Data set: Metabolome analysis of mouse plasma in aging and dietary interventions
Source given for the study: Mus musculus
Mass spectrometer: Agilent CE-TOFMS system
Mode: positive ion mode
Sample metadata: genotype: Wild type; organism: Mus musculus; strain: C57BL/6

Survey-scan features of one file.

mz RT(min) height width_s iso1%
97.216 5.91 2.4e3 7 -
93.054 5.92 3.6e3 3 -
129.033 5.93 5.5e3 151 -
66.366 5.94 6.4e3 7 -
107.069 5.95 4.0e3 21 -
64.830 5.95 2.3e3 11 -
311.254 5.97 4.8e3 22 -
161.059 5.97 2.2e3 177 -
68.072 5.98 2.6e3 3 -
162.995 5.99 3.4e3 4 -
267.234 5.99 2.3e3 36 -
64.980 6.00 3.0e3 8 -
64.886 6.02 2.3e3 7 -
165.004 6.03 2.9e3 6 -
66.625 6.04 4.8e3 5 -
68.020 6.07 4.1e3 13 -
153.031 6.08 7.3e3 25 -
297.239 6.09 2.7e3 16 -
66.389 6.11 6.1e3 7 -
116.986 6.12 4.7e3 12 -
117.009 6.12 2.8e3 7 -
297.245 6.12 2.6e3 16 -
93.050 6.14 3.9e3 19 -
97.216 6.14 2.5e3 5 -
67.493 6.14 2.4e3 4 -
66.860 6.15 3.4e3 6 -
64.984 6.15 2.8e3 4 -
64.877 6.17 2.3e3 7 -
66.286 6.18 7.2e3 7 -
101.009 6.18 2.4e3 5 -
153.031 6.19 6.9e3 4 -
165.021 6.19 2.5e3 10 -
65.986 6.20 8.6e3 5 -
425.213 6.20 6.0e3 4 -
164.991 6.20 2.6e3 9 -
66.465 6.21 5.3e3 3 -
67.285 6.21 2.7e3 6 -
274.876 6.24 3.6e3 5 -
132.992 6.24 3.6e3 9 -
327.228 6.25 8.7e3 7 24
371.255 6.25 7.2e3 9 -
341.246 6.25 6.3e3 7 -
415.283 6.25 6.0e3 7 27
79.990 6.25 5.9e3 5 -
385.278 6.25 5.8e3 9 -
190.912 6.25 4.8e3 5 -
283.205 6.25 4.7e3 7 -
326.209 6.25 4.7e3 6 -
138.033 6.25 4.1e3 7 -
313.217 6.25 3.9e3 7 -
269.191 6.25 3.8e3 7 -
473.330 6.25 2.6e3 11 -
124.923 6.27 5.6e3 5 -
66.973 6.27 2.9e3 3 -
401.270 6.27 2.8e3 7 -
429.308 6.28 4.1e3 17 24
547.358 6.28 2.5e3 8 -
175.055 6.29 5.2e3 7 -
503.338 6.29 3.4e3 7 -
297.227 6.29 3.4e3 7 -
67.138 6.32 3.9e3 5 -
64.849 6.34 2.2e3 7 -
66.804 6.35 3.7e3 7 -
66.333 6.37 6.1e3 5 -
377.323 6.37 2.8e3 7 -
182.038 6.37 2.4e3 4 -
66.653 6.38 4.3e3 6 -
93.050 6.38 4.0e3 11 -
107.069 6.38 3.5e3 4 -
66.024 6.39 8.8e3 10 -
165.004 6.39 2.4e3 4 -
67.541 6.39 2.2e3 4 -
66.230 6.40 7.9e3 7 -
68.019 6.41 4.3e3 14 -
67.437 6.41 2.2e3 9 -
68.072 6.42 2.4e3 8 -
84.077 6.44 2.4e3 299 -
66.662 6.45 4.4e3 7 -
85.027 6.48 4.7e3 54 -
162.990 6.48 3.9e3 13 -
107.069 6.48 3.7e3 5 -
64.018 6.48 3.4e3 32 -
153.031 6.49 6.4e3 11 -
116.986 6.50 4.2e3 5 -
93.051 6.51 3.7e3 31 -
65.977 6.52 8.9e3 5 -
87.078 6.52 2.5e3 9 -
67.470 6.52 2.2e3 6 -
425.220 6.53 5.6e3 13 -
64.951 6.54 2.3e3 5 -
197.229 6.54 2.2e3 32 -
66.625 6.59 4.4e3 3 -
67.021 6.59 3.2e3 9 -
267.228 6.59 2.2e3 7 -
107.073 6.60 3.5e3 8 -
151.095 6.62 4.5e3 94 -
68.016 6.62 4.1e3 10 -
116.996 6.63 4.8e3 8 -
425.220 6.64 6.5e3 7 -
97.171 6.64 3.9e3 28 -
135.028 6.64 2.7e3 24 -
93.050 6.65 3.7e3 10 -
487.359 6.65 2.8e3 27 -
297.245 6.65 2.6e3 21 -
223.110 6.65 2.3e3 24 -
162.991 6.68 3.5e3 14 -
83.149 6.68 2.5e3 25 -
51.105 6.68 2.3e3 17 -
67.247 6.69 2.8e3 5 -
375.362 6.71 2.4e3 5 -
419.383 6.71 2.3e3 5 -
489.318 6.72 4.2e3 7 33
87.382 6.72 3.3e3 5 -
69.056 6.77 8.0e3 267 -
66.954 6.77 3.3e3 7 -
97.212 6.78 2.6e3 7 -
391.343 6.78 2.4e3 86 31
107.072 6.79 3.9e3 4 -
64.932 6.80 2.2e3 11 -
66.361 6.81 6.2e3 5 -
377.329 6.81 3.3e3 89 -
66.564 6.83 4.7e3 5 -
67.238 6.85 2.9e3 7 -
162.995 6.87 3.7e3 5 -
84.962 6.87 2.4e3 29 -
153.035 6.89 5.8e3 7 -
66.029 6.90 8.8e3 5 -
66.672 6.90 4.3e3 5 -
197.224 6.90 2.3e3 8 -
165.014 6.90 2.2e3 4 -
67.294 6.91 2.8e3 5 -
68.068 6.92 2.4e3 7 -
68.018 6.93 4.1e3 13 -
107.069 6.93 3.5e3 10 -
66.230 6.94 8.3e3 7 -
66.324 6.95 6.4e3 4 -
385.291 6.97 2.5e3 33 -
197.229 6.97 2.2e3 7 -
68.021 6.98 4.0e3 16 -
316.287 6.98 3.1e3 93 -
67.276 6.99 2.8e3 5 -
134.039 6.99 2.6e3 93 -
51.106 6.99 2.3e3 29 -
182.033 7.00 3.1e3 42 -
297.239 7.00 2.8e3 6 -
267.234 7.01 2.3e3 25 -
66.024 7.02 8.8e3 11 -
288.254 7.02 6.5e3 94 -
93.053 7.02 4.0e3 6 -
66.634 7.05 4.3e3 5 -
93.050 7.05 3.8e3 9 -
66.822 7.05 3.8e3 7 -
67.238 7.05 2.8e3 6 -
297.245 7.05 2.6e3 25 -
66.771 7.07 3.9e3 7 -
129.033 7.08 5.5e3 94 -
164.984 7.08 2.3e3 3 -
165.013 7.08 2.3e3 3 -
425.213 7.09 6.3e3 10 -
66.413 7.10 5.9e3 6 -
67.257 7.11 2.8e3 5 -
67.455 7.11 2.3e3 7 -
116.986 7.12 4.5e3 20 -
162.995 7.12 3.5e3 10 -
267.228 7.15 2.4e3 12 -
152.130 7.17 3.1e3 91 -
67.228 7.18 3.0e3 5 -
162.990 7.20 4.1e3 5 -
66.954 7.20 3.1e3 7 -
67.021 7.20 3.1e3 3 -
117.009 7.20 2.7e3 15 -
97.172 7.21 4.0e3 67 -
93.053 7.21 3.5e3 6 -
64.942 7.21 2.4e3 7 -
164.984 7.21 2.3e3 8 -
66.380 7.22 6.3e3 8 -
182.032 7.22 3.1e3 10 -
64.019 7.22 3.0e3 13 -
66.629 7.25 4.7e3 7 -
66.230 7.27 8.2e3 4 -
251.073 7.28 2.9e3 93 -
66.535 7.29 4.9e3 6 -
93.050 7.30 3.7e3 6 -
162.995 7.30 3.4e3 6 -
97.216 7.31 2.5e3 3 -
67.446 7.31 2.4e3 6 -
165.005 7.31 2.4e3 3 -
66.568 7.32 4.9e3 3 -
64.900 7.33 2.3e3 4 -
68.075 7.34 2.6e3 9 -
93.053 7.37 3.4e3 5 -
66.366 7.38 6.4e3 9 -
355.281 7.38 6.1e3 86 -
67.166 7.38 3.5e3 7 -
83.149 7.38 2.6e3 15 -
116.996 7.41 4.6e3 17 -
64.019 7.41 2.9e3 9 -
203.078 7.42 2.2e3 68 -
66.024 7.43 9.0e3 6 -
93.050 7.43 3.7e3 5 -
164.992 7.43 2.6e3 6 -
51.106 7.43 2.4e3 35 -
197.229 7.43 2.4e3 47 -
165.022 7.43 2.3e3 6 -
68.021 7.44 3.9e3 15 -
66.559 7.45 5.2e3 6 -
297.239 7.45 2.7e3 13 -
66.230 7.47 8.4e3 11 -
205.196 7.48 7.9e3 93 -
67.323 7.49 2.6e3 6 -
67.427 7.49 2.4e3 5 -
297.245 7.52 2.5e3 13 -
67.498 7.52 2.2e3 7 -
66.253 7.54 8.3e3 5 -
64.980 7.54 2.9e3 8 -
67.465 7.55 2.5e3 8 -
107.072 7.57 3.5e3 19 -
385.291 7.58 2.6e3 40 -
267.228 7.58 2.5e3 7 -
93.050 7.59 4.0e3 9 -
116.986 7.60 4.4e3 13 -
68.068 7.60 2.5e3 4 -
135.027 7.62 3.1e3 58 -
117.009 7.62 3.0e3 10 -
162.990 7.63 3.9e3 10 -
164.984 7.63 2.2e3 9 -
67.314 7.67 2.6e3 6 -
93.053 7.68 3.4e3 5 -
64.020 7.68 2.8e3 9 -
74.136 7.68 2.2e3 6 -
66.888 7.70 3.6e3 5 -
165.014 7.70 2.2e3 9 -
64.016 7.71 2.9e3 9 -
66.418 7.72 5.9e3 4 -
116.996 7.72 4.6e3 7 -
67.436 7.72 2.3e3 5 -
311.254 7.73 4.7e3 63 -
93.050 7.73 4.0e3 9 -
66.860 7.73 3.8e3 7 -
68.018 7.73 3.7e3 5 -
162.995 7.73 3.6e3 10 -
83.150 7.74 2.5e3 10 -
66.253 7.75 7.8e3 7 -
69.056 7.77 7.6e3 27 -
75.080 7.77 5.8e3 18 -
66.804 7.77 3.8e3 5 -
107.069 7.78 4.1e3 9 -
297.245 7.78 2.7e3 6 -
67.541 7.78 2.2e3 5 -
153.031 7.79 6.9e3 73 -
116.986 7.79 3.8e3 3 -
67.455 7.79 2.4e3 5 -
66.917 7.80 3.4e3 5 -
67.294 7.80 2.9e3 5 -
117.092 7.81 9.2e3 95 -
311.260 7.81 4.3e3 5 -
97.216 7.82 2.6e3 5 -
67.347 7.82 2.6e3 5 -
68.021 7.83 4.1e3 5 -
237.071 7.85 4.7e3 3 -
107.021 7.85 3.6e3 2 -
146.999 7.85 3.1e3 3 -
125.044 7.89 6.4e3 7 -
196.963 7.89 2.8e3 5 -
115.037 7.90 4.7e3 31 -
113.023 7.90 4.3e3 16 -
123.004 7.90 3.6e3 8 -
264.951 7.90 3.2e3 4 -
139.057 7.90 2.6e3 5 -
332.942 7.90 2.6e3 3 -
238.974 7.90 2.6e3 5 -
188.997 7.90 2.5e3 5 -
532.898 7.91 8.7e3 8 -
872.840 7.91 8.1e3 5 13
295.947 7.91 4.5e3 13 34
861.504 7.91 4.5e3 5 -
816.184 7.91 4.1e3 5 -
96.043 7.91 4.0e3 11 -
929.490 7.91 4.0e3 5 -
635.878 7.91 4.0e3 8 -
997.476 7.91 3.8e3 4 -
952.155 7.91 3.7e3 5 -
53.000 7.91 3.3e3 11 -
703.366 7.91 3.2e3 4 129
601.384 7.91 3.1e3 7 46
805.356 7.91 2.9e3 4 -
737.366 7.91 2.9e3 5 -
873.340 7.91 2.8e3 5 -
839.344 7.91 2.8e3 7 118
793.514 7.91 2.7e3 4 -
839.176 7.91 2.4e3 3 -
929.824 7.91 2.4e3 5 -
884.501 7.91 2.3e3 4 -
861.840 7.91 2.3e3 5 -
884.160 7.92 5.1e3 5 -
82.028 7.93 7.4e3 23 -
66.667 7.95 2.6e3 6 -
91.111 7.97 5.0e3 13 -
531.392 7.97 2.8e3 11 -
429.320 7.99 2.9e3 133 29
281.248 8.00 4.2e3 41 25
310.237 8.01 6.3e3 37 -
159.967 8.01 3.9e3 7 -
338.268 8.01 2.9e3 37 -
676.867 8.02 2.7e3 25 -
336.931 8.02 2.3e3 26 -
575.410 8.02 2.2e3 51 -
369.301 8.03 7.5e3 216 -
540.888 8.03 3.8e3 9 -
608.875 8.04 5.1e3 23 -
341.266 8.04 4.9e3 221 -
444.340 8.05 2.2e3 158 -
73.136 8.07 3.9e3 7 -
472.905 8.07 2.6e3 23 -
413.323 8.08 5.7e3 247 -
66.870 8.09 2.2e3 4 -
65.949 8.10 5.6e3 5 -
253.216 8.10 4.1e3 46 -
66.484 8.11 3.3e3 9 -
153.036 8.11 2.6e3 5 -
66.893 8.11 2.3e3 5 -
540.896 8.12 3.2e3 13 -
297.239 8.13 5.6e3 36 23
159.972 8.13 3.1e3 7 -
64.976 8.15 2.9e3 9 -
487.359 8.17 4.6e3 187 -
443.335 8.19 6.2e3 1065 -
325.272 8.20 7.5e3 40 -
267.229 8.21 6.3e3 41 -
101.019 8.21 3.2e3 23 -
66.540 8.22 3.6e3 7 -
73.136 8.22 3.0e3 7 -
457.353 8.23 4.4e3 177 -
66.644 8.23 3.3e3 4 -
531.393 8.23 2.9e3 29 -
66.184 8.24 9.1e3 5 -
158.089 8.27 6.2e3 47 -
385.291 8.27 3.2e3 5 -
225.074 8.30 3.1e3 37 -
69.054 8.32 7.6e3 27 -
66.474 8.32 4.2e3 3 -
245.189 8.32 2.7e3 42 -
93.024 8.32 2.3e3 13 -
66.634 8.33 3.5e3 5 -
66.305 8.34 5.4e3 3 -
122.059 8.40 3.8e3 182 -
117.017 8.41 3.7e3 33 -
385.291 8.44 3.1e3 72 -
69.058 8.47 7.2e3 8 -
66.723 8.48 3.9e3 5 -
83.150 8.49 2.6e3 32 -
93.054 8.51 2.9e3 27 -
66.029 8.53 8.6e3 7 -
66.813 8.53 3.8e3 5 -
67.323 8.53 2.5e3 7 -
134.997 8.57 8.2e3 7 -
153.035 8.57 7.5e3 13 -
162.991 8.57 6.7e3 7 -
84.962 8.57 4.3e3 6 -
179.030 8.57 3.2e3 10 -
75.080 8.58 5.5e3 49 -
66.568 8.60 4.8e3 5 -
66.926 8.60 3.2e3 10 -
66.714 8.62 4.2e3 6 -
66.512 8.63 5.2e3 5 -
66.024 8.65 8.8e3 9 -
119.020 8.67 6.4e3 3 -
104.005 8.67 4.8e3 3 -
163.043 8.67 4.1e3 5 -
76.048 8.67 2.4e3 5 -
193.034 8.67 2.2e3 8 -
197.003 8.68 2.2e3 7 -
67.351 8.69 2.6e3 6 -
68.023 8.70 3.9e3 4 -
297.239 8.71 3.1e3 29 -
164.985 8.71 2.2e3 5 -
66.804 8.72 3.8e3 6 -
64.980 8.73 2.7e3 6 -
93.050 8.74 3.7e3 14 -
267.234 8.74 2.6e3 4 -
107.072 8.75 3.5e3 29 -
117.006 8.75 3.3e3 10 -
67.328 8.75 2.8e3 8 -
67.389 8.75 2.5e3 7 -
65.986 8.78 8.9e3 4 -
66.343 8.79 6.4e3 5 -
67.446 8.81 2.3e3 5 -
425.213 8.82 7.2e3 8 -
66.681 8.82 4.4e3 6 -
66.578 8.84 4.7e3 7 -
66.436 8.85 5.9e3 5 -
164.984 8.89 2.6e3 26 -
162.991 8.90 5.8e3 13 -
66.785 8.90 4.1e3 3 -
162.995 8.91 4.3e3 9 -
64.951 8.91 2.3e3 10 -
66.230 8.92 8.3e3 7 -
68.017 8.93 4.0e3 11 -
97.172 8.94 5.0e3 85 -
93.053 8.94 3.3e3 14 -
